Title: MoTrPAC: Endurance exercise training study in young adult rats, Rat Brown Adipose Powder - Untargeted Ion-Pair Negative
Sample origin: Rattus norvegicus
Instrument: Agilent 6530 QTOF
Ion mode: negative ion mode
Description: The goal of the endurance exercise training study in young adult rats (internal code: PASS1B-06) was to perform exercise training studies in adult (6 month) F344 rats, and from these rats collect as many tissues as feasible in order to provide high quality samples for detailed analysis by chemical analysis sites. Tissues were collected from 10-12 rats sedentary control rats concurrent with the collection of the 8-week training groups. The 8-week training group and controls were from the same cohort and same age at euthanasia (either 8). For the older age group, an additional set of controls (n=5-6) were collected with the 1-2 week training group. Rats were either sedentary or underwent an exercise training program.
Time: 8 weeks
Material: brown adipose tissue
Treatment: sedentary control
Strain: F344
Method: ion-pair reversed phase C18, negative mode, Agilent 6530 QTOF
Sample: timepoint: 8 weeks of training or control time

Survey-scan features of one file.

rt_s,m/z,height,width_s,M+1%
947,1108.716,1.3e4,5,60
948,267.233,2.4e4,5,23
950,952.402,1.9e4,6,44
951,59.015,1.3e4,17,-
952,602.349,1.6e4,6,38
955,305.249,1.8e5,5,21
955,552.350,3.3e4,5,31
955,574.332,1.6e4,5,-
955,387.252,1.3e4,5,24
955,390.226,1.3e4,5,24
956,650.265,2.7e4,5,28
956,735.242,2.0e4,4,30
956,820.220,1.5e4,4,28
956,283.264,1.4e4,9,22
957,565.287,6.4e4,5,24
957,961.626,1.5e4,5,51
958,480.310,5.1e5,6,27
958,1003.673,8.0e4,5,54
958,562.313,2.2e4,6,33
958,1088.650,1.8e4,4,49
958,828.612,1.3e4,5,49
960,582.378,1.5e6,6,32
960,585.353,1.2e6,7,30
960,1108.716,2.3e5,6,58
960,1105.741,9.1e4,4,61
960,664.380,5.5e4,6,39
960,667.355,4.7e4,8,36
960,508.341,2.3e4,7,27
960,568.363,1.3e4,6,37
961,1193.693,3.5e4,8,57
961,355.265,1.4e4,5,29
962,670.330,6.4e4,15,30
963,778.597,3.0e5,5,45
964,255.233,3.0e6,6,17
964,511.474,2.8e5,6,36
964,337.236,8.9e4,7,21
964,340.211,8.6e4,7,21
964,533.455,8.4e4,6,36
964,860.599,2.6e4,6,49
964,863.575,1.7e4,6,52
965,615.459,1.2e4,5,38
966,840.285,3.7e4,14,30
967,755.307,2.7e4,18,33
967,925.262,2.7e4,15,30
968,146.966,4.8e4,61,-
968,1010.240,1.8e4,15,36
968,1095.217,1.4e4,16,34
971,331.265,3.0e5,5,24
971,804.613,4.9e4,7,52
971,416.242,1.4e4,6,28
972,281.249,3.2e6,6,18
972,563.505,2.7e5,5,41
972,366.227,1.2e5,7,20
972,585.486,1.1e5,7,40
972,363.252,9.6e4,7,26
972,635.502,2.8e4,5,45
972,667.489,1.5e4,5,50
972,448.229,1.4e4,8,26
978,464.315,3.0e4,6,25
980,269.249,2.6e4,5,22
984,623.350,2.0e4,6,36
985,571.854,1.4e4,81,-
986,307.265,1.6e5,6,23
986,599.368,2.0e4,7,34
986,389.267,1.1e4,6,22
987,470.261,2.8e4,7,33
987,486.876,1.4e4,82,-
987,392.242,1.3e4,5,19
989,656.832,1.4e4,82,6
990,741.809,1.4e4,81,-
991,826.787,1.3e4,77,-
992,269.249,3.8e4,5,22
993,978.594,4.9e4,6,64
993,915.599,2.8e4,6,61
999,295.265,2.3e4,6,21
1008,333.280,1.3e4,6,24
1010,614.355,3.6e4,6,36
1010,551.359,2.4e4,6,39
1011,283.264,2.9e4,7,21
1022,923.505,1.7e4,7,51
1023,283.265,2.6e6,6,18
1023,567.536,2.0e5,6,42
1023,368.242,1.0e5,8,22
1023,365.268,9.7e4,8,21
1023,589.518,8.7e4,6,41
1023,951.896,2.7e4,9,82
1023,985.831,1.8e4,8,65
1023,450.245,1.6e4,7,22
1023,671.521,1.3e4,6,45
1023,447.271,1.2e4,8,27
1028,593.552,1.3e4,5,41
1029,309.281,5.2e5,7,23
1029,394.259,3.3e4,6,27
1029,641.551,1.1e4,5,49
1030,391.284,3.2e4,6,22
1030,977.913,1.5e4,7,85
1030,619.568,1.5e4,5,54
1036,923.506,4.7e4,6,48
1038,606.380,1.4e4,6,38
1044,297.280,2.0e4,7,21
